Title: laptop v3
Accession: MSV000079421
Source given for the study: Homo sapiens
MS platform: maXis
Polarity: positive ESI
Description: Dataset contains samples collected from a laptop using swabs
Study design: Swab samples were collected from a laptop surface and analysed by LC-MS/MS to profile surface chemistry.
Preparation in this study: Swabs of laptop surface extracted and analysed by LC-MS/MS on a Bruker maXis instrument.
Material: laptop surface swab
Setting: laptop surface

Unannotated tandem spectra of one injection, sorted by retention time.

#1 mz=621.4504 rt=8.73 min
strong (>30%): 621.4510
medium (5-30%): 195.0995 433.3464 226.9581 211.0919 183.1020 619.4602 434.3433 212.0896 619.6343

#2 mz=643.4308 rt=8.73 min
strong (>30%): 233.0788 643.4290
medium (5-30%): 361.2418 385.2377 129.9863 386.2377 641.5200 359.2210 641.5696 361.1948

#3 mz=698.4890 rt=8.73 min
strong (>30%): 698.4902
medium (5-30%): 226.9510 696.4785 630.5198 669.9598 696.8250 294.9400 361.2373 696.9206 696.0928

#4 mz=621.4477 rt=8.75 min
strong (>30%): 621.4466
medium (5-30%): 433.3462 216.9204 619.4558 111.0423 434.3485 173.0649 185.1608 81.0341 183.1048

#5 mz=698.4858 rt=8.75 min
strong (>30%): 698.4844
medium (5-30%): 226.9506
weak (<5%): 362.9335 630.5465 695.4748 631.5176 417.2163 391.9568 516.9201 309.1972

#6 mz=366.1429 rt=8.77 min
strong (>30%): 366.1407
medium (5-30%): 265.1518 364.2157 301.2042 155.9800 243.0934 363.2760 300.1940 305.2171 361.4176

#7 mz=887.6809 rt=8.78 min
strong (>30%): 885.6384 226.9507 545.4032 884.6319 884.6713 629.3964 265.9586 158.9627 401.9398 817.5627

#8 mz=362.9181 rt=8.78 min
strong (>30%): 226.9546 158.9637 134.8455 361.2407 96.0819 132.0935 224.1079 191.1004 317.1696 321.0994

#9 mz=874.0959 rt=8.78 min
strong (>30%): 844.0925 843.5851 844.5893 871.6046 874.0905
medium (5-30%): 226.9521 845.0800 469.9089 430.9136 871.6234

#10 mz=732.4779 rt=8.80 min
strong (>30%): 698.4861 698.9897
medium (5-30%): 226.9532 699.4919 729.5248 700.0052 158.9626 730.5327 430.9149 697.4683

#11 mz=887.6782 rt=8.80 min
strong (>30%): 887.6768
medium (5-30%): 885.6496 629.4115 226.9491 164.9182 631.4048 603.4146 365.1283 200.9583 884.6147

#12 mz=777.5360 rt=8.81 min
strong (>30%): 777.5328 265.9617 774.5658 226.9489 756.1725
medium (5-30%): 775.5586 401.9431 773.5513 724.8266 503.2509

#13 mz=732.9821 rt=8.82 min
strong (>30%): 698.4881 698.9883 699.4922 226.9499
medium (5-30%): 700.5060 158.9646 699.9941 729.5101 729.5463 498.8954

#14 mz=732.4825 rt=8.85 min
strong (>30%): 698.4834 698.9868 699.4896
medium (5-30%): 226.9499 158.9649 700.4923 699.9951 430.9103 729.5171 730.4849

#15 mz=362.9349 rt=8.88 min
strong (>30%): 226.9549 158.9656 243.0970
medium (5-30%): 140.0700 90.9789 331.3855 334.2043 114.9016 311.7344 290.1275

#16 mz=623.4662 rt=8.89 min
strong (>30%): 211.0953 623.4637 212.0970
medium (5-30%): 395.3613 145.1009 159.1187 396.3755 175.1541 255.2160 339.3136

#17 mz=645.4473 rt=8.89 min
strong (>30%): 645.4481 233.0756
medium (5-30%): 333.1642 443.1505 643.4976 164.8115 643.5706 334.1821 87.1177 119.0827

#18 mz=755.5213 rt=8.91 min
strong (>30%): 755.5292
medium (5-30%): 265.9615 712.3795 226.9501 711.3755 473.3052 753.5969 362.9251 365.1581 645.4443

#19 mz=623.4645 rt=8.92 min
strong (>30%): 211.0955 623.4716 395.3651
medium (5-30%): 621.4097 129.9862 212.0959 102.8517 151.1173 283.0526 327.1669

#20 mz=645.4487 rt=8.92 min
strong (>30%): 645.4568 233.0778
medium (5-30%): 145.1060 361.2462 334.1938 363.2165 162.9987 129.9874 643.4748 359.1809

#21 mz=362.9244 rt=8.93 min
strong (>30%): 158.9639 226.9510 361.1934 130.0021 243.1042 307.2223 173.9429 201.1250 273.1447 261.1497

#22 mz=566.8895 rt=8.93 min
strong (>30%): 226.9522
medium (5-30%): 158.9653 362.9183 564.6248 516.8855 555.6036 411.3632 129.9856 269.1534 227.9636

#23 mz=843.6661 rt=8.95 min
strong (>30%): 515.4344 226.9525 841.5944 294.9601 819.8967 559.3726 447.9886 783.5631 841.2520 610.3969

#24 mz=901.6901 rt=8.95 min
strong (>30%): 226.9525 901.6942 158.9608 265.9629 899.6559
medium (5-30%): 362.9309 430.8940 645.3801 872.6177 634.8665

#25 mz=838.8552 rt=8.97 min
strong (>30%): 226.9510 362.9297 566.8903 265.9612 430.9135 835.5764 836.0779
medium (5-30%): 837.0914 835.0824 604.8828

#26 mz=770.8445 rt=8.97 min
strong (>30%): 226.9535 362.9257 430.9149 498.8962
medium (5-30%): 769.0311 485.2838 566.8857 768.5349 265.9601 769.2729

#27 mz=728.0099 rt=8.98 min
strong (>30%): 728.0112 685.4327 262.2509
medium (5-30%): 226.9514 726.5009 263.2497 725.4978 708.5865 445.2823 705.8231

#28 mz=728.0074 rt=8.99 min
strong (>30%): 728.0115
medium (5-30%): 725.1692 685.4295 661.4665 725.5120 724.8377 226.9555 620.4902 706.1541 724.9084

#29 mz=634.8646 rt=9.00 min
strong (>30%): 226.9498 362.9249 158.9642
medium (5-30%): 609.4176 337.1102 632.5016 265.9621 129.9899 430.9140 414.8108

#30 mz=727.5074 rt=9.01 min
strong (>30%): 727.5059
medium (5-30%): 725.1677 685.4352 725.5062 706.1490 705.8285 724.5178
weak (<5%): 723.5684 725.5896 724.5880

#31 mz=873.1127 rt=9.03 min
strong (>30%): 873.1088 226.9544 870.6546 430.9085 869.6448
medium (5-30%): 469.9186 869.6765 869.5792 869.6652 741.9120

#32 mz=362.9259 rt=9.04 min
strong (>30%): 158.9636 226.9471 361.2260
medium (5-30%): 169.8263 54.9397 90.9778 223.0854 259.0807 294.9361 183.1023

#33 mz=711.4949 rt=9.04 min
strong (>30%): 711.4940
medium (5-30%): 265.9644 709.4738 226.9518 677.7782 401.2215 663.4450 366.1416 593.3672 645.5103

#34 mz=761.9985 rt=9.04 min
strong (>30%): 727.5071 728.0121 728.5134
medium (5-30%): 728.9951 759.5733 627.4281 265.9623 445.2861 226.9507 322.1660

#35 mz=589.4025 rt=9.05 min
strong (>30%): 587.4195 333.2196 569.0737 587.4837 205.0947 265.9622 387.2983 546.2031 228.2499 252.8772

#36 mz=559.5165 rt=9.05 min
strong (>30%): 559.5184
medium (5-30%): 233.1186 557.4056 128.0640 217.0359 234.1213 247.1272 357.6554 516.3243 384.3809

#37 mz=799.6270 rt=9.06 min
strong (>30%): 799.6169
medium (5-30%): 797.6515 129.9838 226.9544 515.3489 796.6099 265.9574 796.5005 485.2890 774.8146

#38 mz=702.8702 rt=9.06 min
strong (>30%): 226.9522 362.9267
medium (5-30%): 430.9131 265.9693 699.5134 158.9649 700.4807 365.1408 699.2691 363.9342

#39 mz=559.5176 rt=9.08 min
strong (>30%): 559.5151
medium (5-30%): 557.3719 273.2037 217.0771 191.1727 149.0268 273.1413 271.0815 301.1740 281.2920

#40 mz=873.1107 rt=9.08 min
strong (>30%): 873.1119
medium (5-30%): 226.9509 362.9296 430.9193 559.5195 869.6339 870.6600 870.6700 470.9307 265.9588

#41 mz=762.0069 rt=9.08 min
strong (>30%): 728.0127 727.5087 728.5084
medium (5-30%): 226.9528 729.5013 759.5557 158.9649 352.8987 758.5483 420.8788

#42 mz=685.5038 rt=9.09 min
strong (>30%): 401.2286 685.4984 402.2338
medium (5-30%): 405.2470 226.9566 683.5039 648.8467 191.1095 377.2300 362.9322

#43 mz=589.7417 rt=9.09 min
strong (>30%): 589.7440 587.5416
medium (5-30%): 587.4703 365.1326 222.9730 265.9691 519.4110 158.9593 278.0760 587.4166

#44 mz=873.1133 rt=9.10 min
strong (>30%): 873.1127
medium (5-30%): 226.9512 869.6477 265.9710 362.9297 870.6752 605.9019 158.9651 871.6103 559.5144

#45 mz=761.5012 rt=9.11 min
strong (>30%): 728.0077 727.5106 728.5065 759.5557
medium (5-30%): 226.9489 759.3291 729.0160 757.6002 758.5552 739.2019

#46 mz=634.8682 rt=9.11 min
strong (>30%): 226.9518 362.9289 158.9639
medium (5-30%): 430.9151 197.9677 631.4492 632.4753 632.4221 589.3765 589.4194

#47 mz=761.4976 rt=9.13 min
strong (>30%): 727.5066 728.0056 728.5132
medium (5-30%): 729.0160 226.9525 758.5794 759.5702 729.5305 741.8410 737.6389

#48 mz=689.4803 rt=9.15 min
strong (>30%): 689.4855 686.4979 401.2317
medium (5-30%): 403.2564 687.5333 687.5017 158.9609 687.5179 420.8851 623.4792

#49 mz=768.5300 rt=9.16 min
strong (>30%): 226.9522 768.5275 430.9160 362.9280
medium (5-30%): 498.9002 766.5972 158.9663 265.9631 765.0358 765.4722

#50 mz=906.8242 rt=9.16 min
strong (>30%): 226.9526 872.6050 430.9197 634.8799
medium (5-30%): 873.6060 362.9266 364.9273 498.8996 873.1083 566.8858

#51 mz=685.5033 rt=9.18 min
strong (>30%): 401.2342 685.4991
medium (5-30%): 402.2308 226.9538 403.2332 362.9267 682.4993 400.9175 683.4891 620.5611

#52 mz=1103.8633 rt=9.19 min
strong (>30%): 1103.8558 226.9523 265.9666
medium (5-30%): 158.9662 1100.8373 442.2261 320.8694 644.4943 1100.7737 363.1602

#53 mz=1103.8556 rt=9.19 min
strong (>30%): 1103.8522 226.9517
medium (5-30%): 265.9619 158.9623 129.9897 216.9165 1100.8250 1101.7531 430.9100 401.9383

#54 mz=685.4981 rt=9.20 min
strong (>30%): 401.2332 685.4968 402.2347
medium (5-30%): 683.4083 226.9507 158.9646 97.1163 403.2450 470.2588 143.0893

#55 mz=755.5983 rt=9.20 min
strong (>30%): 755.5976 265.9665 226.9570
medium (5-30%): 711.3936 725.0272 129.9866 689.5045 727.5522 483.3142 612.4199

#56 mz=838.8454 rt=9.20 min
strong (>30%): 226.9524 430.9153 362.9248 566.8901 498.9048
medium (5-30%): 702.8768 294.9417 662.6238 472.9144 227.9520

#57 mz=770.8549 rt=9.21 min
strong (>30%): 226.9531 430.9113 362.9204
medium (5-30%): 767.5275 769.0446 768.5455 633.5009 769.0186 767.5957 769.1747

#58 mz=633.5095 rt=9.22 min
strong (>30%): 226.9498 158.9633 633.5084 631.5074
medium (5-30%): 321.2377 377.2685 630.4456 317.1643 375.2515 418.9887

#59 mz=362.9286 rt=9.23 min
strong (>30%): 243.1022 226.9485 361.2405 158.9617 269.0391 105.0411 361.2110 265.9334
medium (5-30%): 193.1324 92.9775

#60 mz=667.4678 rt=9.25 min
strong (>30%): 667.4686 665.4705 226.9499 362.9298 664.9874
medium (5-30%): 158.9725 311.2872 664.9690 353.2094 665.0678

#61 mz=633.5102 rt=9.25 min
strong (>30%): 226.9523 362.9234 158.9645 631.4985
medium (5-30%): 430.9156 630.4695 229.9595 313.2657 589.7097 563.4754

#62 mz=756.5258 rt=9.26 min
strong (>30%): 756.5326
medium (5-30%): 362.9228 265.9629 754.5475 226.9520 158.9628 430.8983 753.0327 471.3228 498.8963

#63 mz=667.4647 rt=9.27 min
strong (>30%): 226.9525 667.4621 664.4411 283.2590 665.4550 227.9588
medium (5-30%): 498.8803 362.9318 158.9661 147.0042

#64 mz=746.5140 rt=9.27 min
strong (>30%): 746.5178 743.5402 744.0400 744.5726
medium (5-30%): 744.5364 226.9512 265.9619 165.0945 551.4066 548.0313

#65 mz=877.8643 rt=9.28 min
strong (>30%): 873.6144 874.1201 265.9599 469.9163
medium (5-30%): 430.9118 226.9491 873.1226 605.8947 874.6149 362.9265

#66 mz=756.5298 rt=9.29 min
strong (>30%): 756.5302
medium (5-30%): 226.9516 430.9254 727.5140 158.9624
weak (<5%): 265.9733 754.5486 362.9300 753.6017 498.8993

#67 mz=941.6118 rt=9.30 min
strong (>30%): 941.6171 226.9511 158.9632
medium (5-30%): 659.3615 362.9277 685.3821 873.1074 523.3337 873.6059 430.9099

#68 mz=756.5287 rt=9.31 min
strong (>30%): 756.5266
weak (<5%): 226.9543 265.9577 754.5595 724.5048 362.9268 430.9009 726.0005 730.9469 734.5796

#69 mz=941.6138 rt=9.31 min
strong (>30%): 941.6153 226.9505 265.9594
medium (5-30%): 685.3660 499.3279 659.3571 158.9606 873.1467 631.3831 497.3075

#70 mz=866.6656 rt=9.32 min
strong (>30%): 866.6653 226.9501
medium (5-30%): 830.5913 613.3915 158.9616 217.0794 185.1472 765.0143 830.0670 226.1576

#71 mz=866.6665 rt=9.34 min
strong (>30%): 866.6630
medium (5-30%): 226.9548 430.9081 469.9243 362.9207 613.4116 148.9219 641.4052 686.6000 260.2017

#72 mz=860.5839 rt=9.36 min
strong (>30%): 792.5975 793.5970
medium (5-30%): 857.6650 794.6124 858.6819 430.9189 856.9296 814.5731 265.9569 576.3691

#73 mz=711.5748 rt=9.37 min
strong (>30%): 711.5710
medium (5-30%): 429.2487 236.9869 265.9607 483.3478 401.2292 402.2516 295.9583 226.9662 294.1207

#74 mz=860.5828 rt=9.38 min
strong (>30%): 792.5962 793.5984 226.9510
medium (5-30%): 857.6571 814.5691 858.5579 158.9640 794.6046 469.9309 858.6792

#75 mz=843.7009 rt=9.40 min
strong (>30%): 433.3440 434.3467 129.9868
medium (5-30%): 226.9547 839.6556 158.9668 840.6634 265.9586 769.4902 840.9256

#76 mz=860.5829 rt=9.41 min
strong (>30%): 792.5927 793.5978 857.6587 226.9566 858.6637
medium (5-30%): 158.9613 857.6910 794.5919 792.6915 794.6118

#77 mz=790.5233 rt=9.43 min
strong (>30%): 757.0383 756.5266 757.5321
medium (5-30%): 758.0287 226.9507 362.9300 759.5211 787.5947 758.5334 788.5695

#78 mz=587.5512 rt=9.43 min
strong (>30%): 587.5520 158.9671
medium (5-30%): 211.1273 197.9806 389.2383 287.1683 129.9870 184.8907 265.9557 203.8581

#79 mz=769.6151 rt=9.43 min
strong (>30%): 226.9522 158.9638 769.6099 362.9246
medium (5-30%): 294.9381 430.8981 262.2559 129.9853 265.9660 766.5397

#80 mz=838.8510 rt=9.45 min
strong (>30%): 226.9523 158.9644
medium (5-30%): 362.9279 757.0389 227.9563 430.9124 129.9872 813.9017 835.5614 124.9198

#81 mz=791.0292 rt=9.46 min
strong (>30%): 756.5282 757.0326
medium (5-30%): 757.5361 226.9526 789.0884 787.5427 498.9183 311.9290 767.5340 265.9594

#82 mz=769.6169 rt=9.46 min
strong (>30%): 226.9522 769.6149 362.9242 430.9190
medium (5-30%): 498.8991 767.5632 294.9351 566.8884 158.9637 227.9577

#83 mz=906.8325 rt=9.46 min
strong (>30%): 226.9532 430.9101 872.6089 362.9290 873.1223 265.9645
medium (5-30%): 158.9609 498.9044 634.8722 294.9399

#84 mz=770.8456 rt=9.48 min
strong (>30%): 226.9520 362.9261 430.9121 262.2528 498.9024 590.5558 263.2588
medium (5-30%): 158.9645 265.9652 752.6103

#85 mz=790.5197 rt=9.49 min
strong (>30%): 756.5325 757.0295 226.9508 757.5300
medium (5-30%): 621.4612 430.9059 362.9246 759.0298 787.5798 158.9621

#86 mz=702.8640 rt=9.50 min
strong (>30%): 226.9532 430.9120 362.9265
medium (5-30%): 158.9648 365.1312 294.9398 401.9437 363.9284 227.9804 432.9283

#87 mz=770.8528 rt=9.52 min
strong (>30%): 226.9514 430.9138 362.9279
medium (5-30%): 262.2544 498.9023 294.9406 572.5289 227.9606 770.8513 590.5449

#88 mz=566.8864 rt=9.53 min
strong (>30%): 226.9509 158.9643
medium (5-30%): 310.3130 282.2780 226.9888 93.0697 564.7058 69.0749 154.1780 364.9584

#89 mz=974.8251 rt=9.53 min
strong (>30%): 430.9154 226.9525 362.9233 469.9248
medium (5-30%): 702.8622 498.9062 838.8463 566.8898 294.9401 242.9476

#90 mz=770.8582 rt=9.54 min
strong (>30%): 226.9527 158.9641
medium (5-30%): 262.2568 362.9213 430.9096 120.9865 129.9872 227.9547 294.9432 767.6092

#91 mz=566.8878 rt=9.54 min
strong (>30%): 226.9501 158.9657
medium (5-30%): 125.8616 67.8900 131.9888 310.3226 460.9429 325.1176 129.9879 228.9657

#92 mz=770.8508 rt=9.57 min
strong (>30%): 226.9514 158.9650
medium (5-30%): 362.9272 430.9233 294.9371 227.9547 228.9532 199.8100 184.0831 108.0829

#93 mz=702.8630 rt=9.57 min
strong (>30%): 226.9508 158.9655
medium (5-30%): 362.9258 228.9508 294.9460 377.2260 159.9673 401.2374 673.9381
weak (<5%): 315.1526

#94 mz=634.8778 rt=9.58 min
strong (>30%): 158.9649 226.9522
medium (5-30%): 362.9297 184.8917 228.9641 227.9554 129.9929 601.9281 589.3979 167.9581

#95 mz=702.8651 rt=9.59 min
strong (>30%): 226.9507 158.9639
medium (5-30%): 362.9265 294.9427 589.4214
weak (<5%): 90.9869 135.0328 365.2052 138.9847 430.9209

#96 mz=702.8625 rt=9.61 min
strong (>30%): 226.9517 158.9634
medium (5-30%): 362.9246 430.9175 227.9566 90.9771 228.9565 159.9696
weak (<5%): 431.9065 87.9713

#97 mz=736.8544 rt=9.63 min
strong (>30%): 226.9515 430.9116 362.9258
medium (5-30%): 498.9016 158.9652 566.8829 702.8695 227.9557 634.8702 294.9409

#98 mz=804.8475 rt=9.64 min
strong (>30%): 226.9521 430.9131 362.9273
medium (5-30%): 498.9034 158.9637 566.8886 634.8827 702.8596 294.9404 770.8438

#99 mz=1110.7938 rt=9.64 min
strong (>30%): 226.9526 430.9142 362.9273 158.9650
medium (5-30%): 498.8954 702.8597 227.9532 566.8802 634.8776 294.9403

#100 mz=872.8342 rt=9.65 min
strong (>30%): 226.9509 362.9273 430.9159
medium (5-30%): 566.8879 770.8594 634.8771 498.9064 158.9640 431.9169 702.8730
